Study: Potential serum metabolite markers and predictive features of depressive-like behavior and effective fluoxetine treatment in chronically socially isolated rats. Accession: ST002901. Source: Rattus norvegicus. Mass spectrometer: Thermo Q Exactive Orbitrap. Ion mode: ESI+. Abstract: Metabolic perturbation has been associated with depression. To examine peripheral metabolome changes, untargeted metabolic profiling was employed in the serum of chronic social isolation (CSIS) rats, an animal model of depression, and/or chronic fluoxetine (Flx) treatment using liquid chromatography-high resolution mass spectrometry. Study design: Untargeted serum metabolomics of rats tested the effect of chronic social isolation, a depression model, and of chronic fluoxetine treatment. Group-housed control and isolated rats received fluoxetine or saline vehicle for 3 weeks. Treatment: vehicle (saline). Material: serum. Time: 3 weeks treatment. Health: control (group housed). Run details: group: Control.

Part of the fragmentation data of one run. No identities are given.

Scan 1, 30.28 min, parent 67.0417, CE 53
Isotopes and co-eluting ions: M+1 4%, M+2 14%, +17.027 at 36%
mz,intensity
66.034,100
67.029,61

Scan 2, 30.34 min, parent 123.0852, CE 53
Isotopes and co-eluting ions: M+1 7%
mz,intensity
123.086,100
80.050,10
95.069,6
68.058,6
96.044,5
82.866,4
64.882,4

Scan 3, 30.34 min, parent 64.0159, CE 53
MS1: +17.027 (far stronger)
mz,intensity
64.019,100
50.446,69

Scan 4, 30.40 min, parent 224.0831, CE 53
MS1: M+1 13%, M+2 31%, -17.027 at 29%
mz,intensity
125.016,100
56.943,84
72.937,69
113.964,41
90.948,20
131.975,19
116.063,17
154.990,16
91.949,12
133.010,11
53.075,9

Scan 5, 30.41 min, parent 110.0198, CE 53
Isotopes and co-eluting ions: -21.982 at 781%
mz,intensity
81.141,100
55.011,89
52.014,87

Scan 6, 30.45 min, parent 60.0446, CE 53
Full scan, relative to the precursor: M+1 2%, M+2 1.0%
mz,intensity
60.045,100
51.126,1
53.541,1
53.162,1

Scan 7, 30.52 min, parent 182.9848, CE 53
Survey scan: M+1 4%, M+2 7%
mz,intensity
133.403,100
51.007,89
61.284,84
101.785,84
72.937,81
62.981,73

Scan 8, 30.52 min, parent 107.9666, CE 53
mz,intensity
85.730,100
58.390,97
65.877,92
64.921,90
50.476,89
62.405,79
54.364,77

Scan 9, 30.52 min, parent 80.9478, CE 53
mz,intensity
54.034,100
53.998,14

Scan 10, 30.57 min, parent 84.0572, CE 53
mz,intensity
56.050,100
67.942,45
52.916,37

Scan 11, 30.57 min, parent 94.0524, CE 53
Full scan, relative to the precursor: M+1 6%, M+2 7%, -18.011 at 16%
mz,intensity
54.034,100
80.936,91
50.045,75

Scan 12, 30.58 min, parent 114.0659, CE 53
mz,intensity
114.066,100
111.479,50
